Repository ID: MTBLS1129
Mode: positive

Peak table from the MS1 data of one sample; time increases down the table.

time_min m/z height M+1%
0.07 257.975 6.4e3 -
0.07 231.907 5.4e3 -
0.08 255.010 4.9e3 -
0.09 279.092 7.1e3 -
0.10 214.918 3.1e4 -
0.13 279.096 6.7e3 -
0.16 126.989 4.6e3 -
0.18 272.933 5.0e3 -
0.21 231.907 5.9e3 -
0.22 272.936 5.9e3 -
0.24 184.002 5.7e3 -
0.25 279.096 6.5e3 -
0.26 195.960 4.5e3 -
0.26 295.120 2.4e4 12
0.26 301.113 6.2e3 -
0.26 303.113 4.8e3 -
0.26 322.139 4.4e3 -
0.27 279.092 5.8e3 -
0.30 305.150 1.5e4 -
0.30 293.119 8.0e3 -
0.30 307.145 5.5e3 -
0.30 187.057 3.0e4 17
0.30 215.224 2.7e4 14
0.30 126.997 1.0e4 -
0.30 274.965 9.1e3 -
0.30 341.102 8.6e3 -
0.30 145.007 7.6e3 -
0.30 239.032 6.1e3 -
0.31 257.979 3.7e4 -
0.31 151.034 3.6e4 18
0.31 255.942 3.2e4 -
0.31 129.019 3.2e4 -
0.31 301.038 3.0e4 -
0.31 182.962 2.4e4 -
0.31 169.045 2.2e4 -
0.31 200.972 1.8e4 -
0.31 146.029 1.8e4 -
0.31 199.611 1.7e4 22
0.31 323.093 1.3e4 -
0.31 258.985 1.2e4 -
0.31 300.075 1.1e4 -
0.31 195.993 1.0e4 -
0.31 244.165 1.0e4 -
0.31 178.121 9.8e3 -
0.31 168.566 9.5e3 -
0.31 159.560 8.0e3 -
0.31 73.530 7.6e3 -
0.31 282.064 6.5e3 -
0.31 183.964 6.3e3 -
0.31 171.100 6.2e3 -
0.31 186.633 5.6e3 -
0.31 275.987 5.5e3 -
0.31 201.975 4.9e3 -
0.31 230.889 4.4e3 -
0.31 204.134 2.2e4 -
0.31 216.950 1.8e4 -
0.31 372.264 7.1e3 -
0.31 342.102 6.9e3 -
0.32 215.089 3.7e4 -
0.32 84.080 3.6e4 -
0.32 397.048 7.9e3 -
0.32 262.143 6.3e3 -
0.32 236.070 2.0e4 -
0.32 218.151 7.5e3 -
0.33 443.130 3.1e4 -
0.33 336.845 2.6e4 -
0.33 327.055 2.1e4 -
0.33 540.976 1.8e4 -
0.33 456.846 1.6e4 -
0.33 440.874 1.5e4 -
0.33 322.867 1.4e4 -
0.33 189.159 1.3e4 -
0.33 624.935 7.5e3 -
0.33 424.899 6.7e3 -
0.33 540.811 6.5e3 -
0.33 508.865 5.4e3 -
0.33 594.918 3.4e4 -
0.33 510.954 3.3e4 -
0.33 276.872 3.2e4 -
0.33 510.788 3.2e4 -
0.33 562.804 3.0e4 -
0.33 546.828 2.8e4 -
0.33 342.862 2.6e4 -
0.33 494.979 2.5e4 -
0.33 291.014 2.5e4 -
0.33 219.083 2.3e4 -
0.33 614.819 1.9e4 -
0.33 124.922 1.9e4 -
0.33 526.929 1.8e4 -
0.33 378.905 1.5e4 -
0.33 530.854 1.4e4 -
0.33 326.888 1.4e4 -
0.33 200.041 1.4e4 -
0.33 446.890 1.3e4 -
0.33 376.975 1.2e4 -
0.33 646.932 1.1e4 -
0.33 426.990 1.1e4 -
0.33 512.785 1.0e4 -
0.33 598.848 9.4e3 -
0.33 106.949 9.4e3 -
0.33 371.032 7.9e3 -
0.33 464.865 6.3e3 -
0.33 471.133 4.7e3 -
0.34 387.009 1.7e4 -
0.34 197.101 9.0e3 -
0.34 523.842 8.3e3 -
0.34 239.921 3.6e4 -
0.34 213.074 2.1e4 -
0.34 214.849 9.3e3 -
0.34 198.875 7.7e3 -
0.35 180.904 2.2e4 -
0.35 192.122 1.3e4 10
0.35 174.112 1.2e4 -
0.35 164.928 7.6e3 -
0.35 203.931 7.5e3 -
0.35 217.937 5.1e3 -
0.35 110.070 3.8e4 -
0.35 185.959 1.7e4 -
0.35 169.985 1.7e4 -
0.35 189.134 1.5e4 -
0.35 305.921 1.1e4 -
0.35 162.953 1.1e4 -
0.35 321.894 9.9e3 -
0.35 170.093 9.7e3 -
0.35 441.853 8.7e3 -
0.35 341.989 8.1e3 -
0.35 425.880 7.5e3 -
0.35 157.108 6.9e3 -
0.35 169.057 6.5e3 -
0.35 326.015 6.1e3 -
0.35 399.146 6.0e3 -
0.35 151.048 5.2e3 -
0.36 198.085 2.1e4 -
0.36 241.032 1.7e4 -
0.36 369.027 1.7e4 -
0.36 367.142 1.3e4 -
0.36 124.999 1.3e4 -
0.36 304.162 1.2e4 -
0.36 353.053 1.1e4 -
0.36 137.070 1.1e4 -
0.36 467.972 7.8e3 -
0.36 305.002 6.2e3 -
0.36 385.000 6.2e3 -
0.36 283.020 3.4e4 -
0.36 84.043 2.5e4 -
0.36 298.995 2.2e4 -
0.36 320.976 1.4e4 -
0.36 126.021 1.3e4 -
0.36 489.119 1.2e4 -
0.36 336.950 9.3e3 -
0.36 511.102 5.8e3 -
0.36 313.053 4.4e3 -
0.37 160.095 1.8e4 8
0.37 344.087 1.6e4 -
0.37 276.157 9.8e3 -
0.37 414.975 6.6e3 -
0.37 381.083 5.2e3 -
0.37 80.972 5.0e3 -
0.37 381.963 4.9e3 -
0.37 324.048 4.8e3 -
0.37 365.106 4.7e3 -
0.37 129.065 3.0e4 -
0.37 112.999 2.8e4 -
0.37 114.065 2.5e4 -
0.37 746.221 1.1e4 25
0.37 430.971 6.7e3 -
0.37 257.003 4.5e3 -
0.38 274.093 3.4e4 -
0.38 132.345 2.0e4 -
0.38 292.104 1.7e4 12
0.38 730.243 1.4e4 28
0.38 465.054 6.7e3 -
0.38 310.112 6.6e3 -
0.38 386.027 5.9e3 -
0.38 354.078 5.6e3 -
0.38 120.100 4.5e3 -
0.38 228.978 1.9e4 -
0.38 427.098 1.7e4 -
0.38 317.194 1.2e4 -
0.38 260.053 8.9e3 -
0.38 138.053 8.5e3 -
0.38 584.169 5.0e3 -
0.38 705.197 4.9e3 -
0.38 568.193 4.3e3 -
0.39 287.197 3.5e4 -
0.39 277.212 2.5e4 -
0.39 345.215 2.3e4 -
0.39 547.289 1.1e4 -
0.39 343.210 8.5e3 -
0.39 403.088 7.0e3 -
0.39 374.217 6.9e3 -
0.39 431.242 6.5e3 -
0.39 231.098 5.8e3 -
0.39 233.149 5.0e3 -
0.40 112.049 2.5e4 -
0.40 361.187 2.1e4 -
0.40 555.220 1.8e4 26
0.40 277.100 1.7e4 -
0.40 330.061 1.6e4 -
0.40 314.087 1.6e4 -
0.40 362.016 1.4e4 -
0.40 346.041 1.4e4 -
0.40 539.249 1.3e4 24
0.40 603.306 1.3e4 -
0.40 188.127 1.3e4 -
0.40 324.060 1.2e4 -
0.40 259.638 1.2e4 -
0.40 430.233 1.1e4 -
0.40 316.103 9.5e3 -
0.40 374.107 9.4e3 -
0.40 302.154 8.8e3 31
0.40 167.118 8.4e3 -
0.40 187.110 8.0e3 -
0.40 234.908 7.2e3 -
0.40 461.275 7.1e3 -
0.40 416.219 6.3e3 -
0.40 431.045 6.2e3 -
0.40 215.620 5.9e3 -
0.40 228.081 5.4e3 -
0.40 373.218 5.3e3 -
0.40 125.069 5.2e3 -
0.40 363.189 5.2e3 -
0.40 657.241 4.6e3 -
0.40 247.202 2.1e4 -
0.40 390.083 1.2e4 -
0.40 334.118 7.9e3 -
0.40 365.026 7.0e3 -
0.40 173.091 6.2e3 -
0.40 371.067 6.1e3 37
0.40 347.217 5.1e3 -
0.41 207.986 5.0e3 -
0.41 161.979 1.2e4 15
0.41 368.930 6.2e3 -
0.42 104.211 1.0e4 -
0.42 176.121 7.9e3 -
0.42 270.955 2.4e4 -
0.43 136.930 3.0e4 -
0.43 316.996 1.1e4 -
0.43 406.880 6.3e3 -
0.43 179.990 5.4e3 -
0.43 254.011 4.6e3 -
0.43 193.930 1.0e4 12
0.43 147.112 5.7e3 -
0.44 130.525 4.5e3 -
0.44 204.998 5.4e3 -
0.46 169.035 1.7e4 -
0.46 223.965 5.2e3 -
0.47 270.952 2.5e4 5
0.47 218.983 1.7e4 -
0.47 353.041 6.7e3 -
0.47 431.044 5.6e3 20
0.47 442.921 4.3e3 -
0.48 306.997 1.5e4 -
0.48 172.975 1.1e4 -
0.48 232.010 7.8e3 -
0.48 232.013 7.8e3 -
0.49 223.962 4.7e3 -
0.51 128.949 1.4e4 -
0.51 142.976 4.9e3 -
0.51 139.531 4.5e3 -
0.51 195.968 2.2e4 -
0.51 110.008 1.8e4 -
0.51 128.019 1.0e4 -
0.52 159.968 4.8e3 -
0.52 316.102 4.6e3 -
0.52 77.038 1.9e4 -
0.52 280.096 9.7e3 -
0.53 160.133 2.8e4 8
0.53 277.103 1.1e4 -
0.53 152.056 5.8e3 -
0.53 202.038 1.3e4 -
0.53 279.092 6.2e3 -
0.54 196.987 2.4e4 -
0.54 267.059 1.6e4 -
0.54 210.019 9.7e3 -
0.54 150.982 7.4e3 -
0.54 181.008 5.1e3 -
0.54 361.183 2.2e4 -
0.54 192.009 1.2e4 -
0.54 189.122 1.1e4 11
0.54 430.227 9.6e3 -
0.54 362.008 8.3e3 -
0.54 262.130 7.5e3 -
0.54 333.175 6.9e3 -
0.54 368.989 6.8e3 -
0.54 96.008 5.1e3 -
0.54 459.976 4.6e3 -
0.54 358.701 4.4e3 40
0.55 203.142 3.7e4 -
0.55 324.058 2.5e4 -
0.55 136.023 1.6e4 -
0.55 124.039 1.4e4 -
0.55 346.041 1.2e4 -
0.55 192.158 6.6e3 -
0.55 160.016 5.1e3 -
0.55 201.007 3.4e4 -
0.55 226.961 3.4e4 -
0.55 237.027 3.2e4 -
0.55 170.013 2.2e4 -
0.55 309.049 1.8e4 9
0.55 260.043 5.9e3 -
0.55 244.971 5.3e3 -
0.56 152.003 3.2e4 5
0.56 110.012 3.2e4 -
0.56 297.014 3.1e4 -
0.56 113.964 2.8e4 7
0.56 110.976 2.6e4 -
0.56 252.988 2.1e4 -
0.56 128.986 2.1e4 -
0.56 188.022 2.0e4 -
0.56 375.010 2.0e4 -
0.56 304.956 1.2e4 -
0.56 315.023 1.0e4 -
0.56 343.022 8.2e3 -
0.56 173.011 7.9e3 -
0.56 387.045 7.8e3 -
0.56 154.035 7.4e3 -
0.56 316.990 7.4e3 -
0.56 371.068 5.1e3 -
0.56 185.028 4.4e3 -
0.56 502.985 4.4e3 -
0.56 145.048 8.2e3 -
0.56 424.990 6.6e3 -
0.56 204.380 5.6e3 -
0.56 248.007 4.8e3 -
0.57 346.996 1.2e4 -
0.57 356.040 4.6e3 -
0.57 302.970 6.4e3 -
0.57 206.135 5.1e3 -
0.57 337.052 4.8e3 -
0.58 324.048 1.3e4 -
0.58 96.044 7.9e3 -
0.59 135.028 7.1e3 -
0.59 87.027 5.1e3 -
0.59 313.049 4.4e3 -
0.60 265.023 2.3e4 -
0.60 409.001 1.4e4 -
0.60 110.035 2.8e4 -
0.60 272.967 2.5e4 -
0.60 247.141 2.4e4 -
0.60 193.003 2.0e4 -
0.60 374.025 1.2e4 -
0.60 311.031 9.6e3 19
0.60 295.064 8.6e3 -
0.60 120.019 7.6e3 -
0.60 236.970 7.1e3 -
0.60 108.513 6.3e3 -
0.60 239.006 4.8e3 -
0.60 206.021 4.6e3 -
0.61 205.022 1.9e4 -
0.61 357.038 1.6e4 16
0.61 237.989 1.5e4 -
0.61 239.009 4.9e3 -
0.62 206.140 9.2e3 -
0.63 258.946 6.0e3 -
0.63 166.075 5.4e3 -
0.63 134.117 7.1e3 -
0.63 298.039 4.9e3 18
0.63 139.986 4.4e3 -
0.64 110.008 2.1e4 -
0.64 128.951 1.7e4 -
0.64 229.152 1.3e4 14
0.64 258.943 6.0e3 -
0.64 218.980 5.1e3 -
0.64 218.151 5.0e3 -
0.64 229.155 1.4e4 13
0.65 154.991 5.4e3 -
0.67 150.077 1.9e4 -
0.67 278.020 8.7e3 -
0.68 116.511 5.7e3 -
0.68 172.014 2.0e4 15
0.68 232.013 1.7e4 -
0.68 153.330 1.6e4 -
0.68 250.025 1.3e4 -
0.68 181.022 1.1e4 20
0.68 255.003 1.1e4 -
0.68 125.517 8.7e3 -
0.68 296.027 5.9e3 -
0.68 389.026 5.6e3 -
0.68 281.020 5.4e3 -
0.68 358.995 5.2e3 -
0.68 209.020 5.1e3 -
0.68 252.965 5.1e3 -
0.68 253.985 5.1e3 -
0.68 327.043 5.0e3 24
0.68 494.035 4.6e3 -
0.68 487.014 4.6e3 -
0.69 343.021 3.2e4 11
0.69 320.030 2.8e4 -
0.69 288.962 1.8e4 -
0.69 510.009 1.3e4 16
0.69 316.102 1.3e4 -
0.69 334.114 1.2e4 -
0.69 366.036 1.2e4 21
0.69 269.529 1.1e4 -
0.69 221.017 1.0e4 -
0.69 361.032 1.0e4 17
0.69 273.038 9.2e3 -
0.69 167.997 7.4e3 -
0.69 338.039 7.1e3 -
